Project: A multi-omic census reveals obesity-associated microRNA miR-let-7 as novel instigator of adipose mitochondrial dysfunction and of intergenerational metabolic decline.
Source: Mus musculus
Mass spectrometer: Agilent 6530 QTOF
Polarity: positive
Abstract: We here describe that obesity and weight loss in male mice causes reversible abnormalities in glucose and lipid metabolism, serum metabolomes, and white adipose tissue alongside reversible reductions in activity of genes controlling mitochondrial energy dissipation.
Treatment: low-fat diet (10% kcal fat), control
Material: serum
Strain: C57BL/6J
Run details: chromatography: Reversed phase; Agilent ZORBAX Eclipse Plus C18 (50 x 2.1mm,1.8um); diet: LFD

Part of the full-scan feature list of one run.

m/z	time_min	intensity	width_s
410.159	4.46	8.3e2	2
175.133	4.46	8.3e2	4
519.116	4.46	7.5e2	2
407.174	4.46	7.1e2	2
430.229	4.46	2.2e3	3
231.100	4.46	2.2e3	3
356.193	4.46	1.4e3	2
465.199	4.46	1.4e3	2
516.300	4.46	1.1e3	2
259.117	4.46	1.0e3	2
178.123	4.46	1.0e3	3
309.135	4.46	7.9e2	9
497.132	4.47	2.8e3	2
275.106	4.47	2.2e3	2
460.242	4.47	1.9e3	1
68.995	4.47	8.9e2	7
298.125	4.47	3.2e3	2
60.046	4.47	2.1e3	28
188.072	4.47	7.9e2	4
405.173	4.48	3.6e3	2
140.068	4.48	2.6e3	10
136.050	4.48	1.3e3	9
116.975	4.48	1.1e3	9
115.076	4.48	1.3e3	6
209.083	4.48	8.4e2	2
756.959	4.48	7.2e2	2
883.120	4.49	2.8e3	3
333.151	4.49	1.6e3	4
517.226	4.49	1.4e3	2
245.135	4.49	1.2e3	3
473.258	4.49	1.1e3	2
910.461	4.49	7.2e2	3
883.283	4.50	3.2e3	3
413.198	4.50	3.1e3	2
757.244	4.50	2.8e3	3
757.105	4.50	2.1e3	3
757.533	4.50	2.1e3	4
511.213	4.50	1.2e3	2
314.161	4.50	1.1e3	2
757.798	4.50	1.0e3	2
239.135	4.50	8.5e2	2
525.288	4.50	3.8e3	2
757.391	4.50	2.6e3	2
599.342	4.50	2.3e3	2
106.086	4.50	1.9e3	28
757.678	4.50	1.8e3	3
503.306	4.50	1.4e3	2
1044.428	4.50	1.1e3	2
275.013	4.50	8.9e2	2
541.258	4.50	8.5e2	2
77.041	4.50	8.3e2	2
637.512	4.50	8.2e2	2
882.959	4.51	1.0e3	2
260.181	4.51	9.8e2	3
460.275	4.51	3.8e3	2
316.213	4.51	3.8e3	2
121.140	4.51	3.5e3	38
273.132	4.51	1.9e3	1
268.175	4.51	9.7e2	2
637.713	4.51	8.2e2	3
110.013	4.51	7.2e2	4
101.079	4.52	1.7e3	32
235.055	4.52	1.1e3	2
465.230	4.52	1.0e3	2
84.960	4.52	9.0e2	16
195.994	4.52	8.9e2	16
109.075	4.52	7.9e2	11
358.242	4.52	3.5e3	2
254.138	4.52	2.5e3	2
232.153	4.52	1.4e3	3
584.768	4.52	9.9e2	1
146.980	4.52	9.7e2	9
435.213	4.53	1.8e3	3
167.013	4.53	1.4e3	12
442.207	4.53	1.3e3	2
350.206	4.53	1.1e3	2
432.733	4.53	3.2e3	2
81.522	4.53	2.8e3	20
474.251	4.53	2.3e3	2
504.265	4.53	1.9e3	3
509.221	4.53	1.6e3	3
169.121	4.53	9.9e2	5
931.808	4.53	8.4e2	3
100.156	4.53	8.4e2	4
400.217	4.54	2.6e3	2
405.171	4.54	2.2e3	2
97.969	4.54	1.4e3	30
479.209	4.54	7.2e2	2
539.267	4.54	4.1e3	2
232.095	4.54	1.4e3	1
1044.217	4.54	1.3e3	2
145.046	4.54	1.2e3	8
178.121	4.54	1.1e3	20
1043.961	4.54	7.7e2	2
517.288	4.54	7.4e2	2
444.243	4.55	4.0e3	2
775.386	4.55	1.5e3	2
584.273	4.55	1.3e3	2
412.208	4.55	9.5e2	3
149.989	4.55	7.7e2	6
331.136	4.55	7.5e2	3
569.313	4.56	2.9e3	2
216.136	4.56	2.3e3	3
449.200	4.56	1.7e3	2
990.724	4.56	8.5e2	2
68.994	4.56	8.1e2	10
977.995	4.56	3.6e3	2
61.008	4.56	2.0e3	5
344.210	4.56	2.0e3	2
990.979	4.56	9.5e2	2
61.038	4.56	7.7e2	3
937.435	4.56	7.7e2	3
976.995	4.57	2.7e3	2
982.739	4.57	1.9e3	2
304.080	4.57	1.9e3	1
982.493	4.57	1.3e3	3
781.703	4.57	1.3e3	3
268.007	4.57	1.1e3	2
457.226	4.57	7.5e2	4
937.850	4.57	7.4e2	3
986.978	4.57	7.4e2	2
904.831	4.57	3.7e3	2
780.891	4.57	2.6e3	2
504.298	4.57	2.2e3	2
915.809	4.57	8.2e2	2
812.744	4.57	7.3e2	2
188.128	4.58	3.8e3	2
454.743	4.58	1.5e3	1
781.533	4.58	1.3e3	3
647.156	4.58	1.1e3	1
763.674	4.58	8.6e2	2
647.018	4.58	2.2e3	2
646.879	4.58	1.9e3	3
646.729	4.58	1.3e3	1
372.222	4.58	1.2e3	3
916.015	4.58	1.1e3	2
155.106	4.58	8.0e2	1
398.202	4.58	7.7e2	2
758.516	4.58	7.3e2	2
259.149	4.59	7.5e2	2
61.040	4.59	7.1e2	1
548.292	4.59	1.9e3	2
583.295	4.59	1.6e3	2
553.243	4.59	1.4e3	2
231.124	4.59	1.3e3	1
368.172	4.59	9.8e2	1
175.032	4.59	8.7e2	2
578.338	4.60	4.0e3	2
346.187	4.60	3.0e3	2
830.430	4.60	2.7e3	2
583.288	4.60	1.7e3	3
831.422	4.60	1.2e3	3
267.047	4.60	7.6e2	3
613.341	4.61	2.2e3	2
958.039	4.61	1.3e3	2
957.842	4.61	1.2e3	2
957.447	4.61	8.7e2	3
204.124	4.61	3.7e3	3
444.244	4.61	3.7e3	2
165.091	4.61	3.3e3	2
547.109	4.61	3.2e3	2
316.987	4.61	3.1e3	2
307.033	4.61	1.6e3	2
179.511	4.61	1.6e3	2
77.040	4.61	1.4e3	3
813.633	4.61	1.3e3	2
42.035	4.61	1.2e3	4
183.100	4.61	1.2e3	5
813.394	4.61	9.5e2	2
301.022	4.62	2.9e3	3
204.122	4.62	2.8e3	3
358.010	4.62	1.3e3	3
333.035	4.62	1.2e3	2
345.153	4.62	1.0e3	2
194.136	4.62	9.3e2	5
225.111	4.62	3.8e3	2
308.149	4.62	1.4e3	2
305.036	4.62	1.2e3	3
326.158	4.63	2.7e3	3
297.165	4.63	1.6e3	2
714.342	4.63	1.1e3	2
128.107	4.63	7.8e2	2
172.098	4.63	3.8e3	2
130.008	4.63	1.8e3	12
174.114	4.63	1.8e3	2
733.895	4.63	1.3e3	3
375.164	4.63	1.1e3	2
156.044	4.63	7.4e2	3
223.988	4.64	1.0e3	9
143.106	4.64	2.2e3	2
592.316	4.64	1.8e3	2
597.273	4.64	1.2e3	3
269.174	4.64	1.2e3	3
359.172	4.64	9.1e2	3
283.148	4.64	8.0e2	3
341.123	4.65	2.8e3	2
622.364	4.65	2.7e3	2
336.168	4.65	2.4e3	2
123.117	4.65	1.3e3	3
627.322	4.65	1.2e3	2
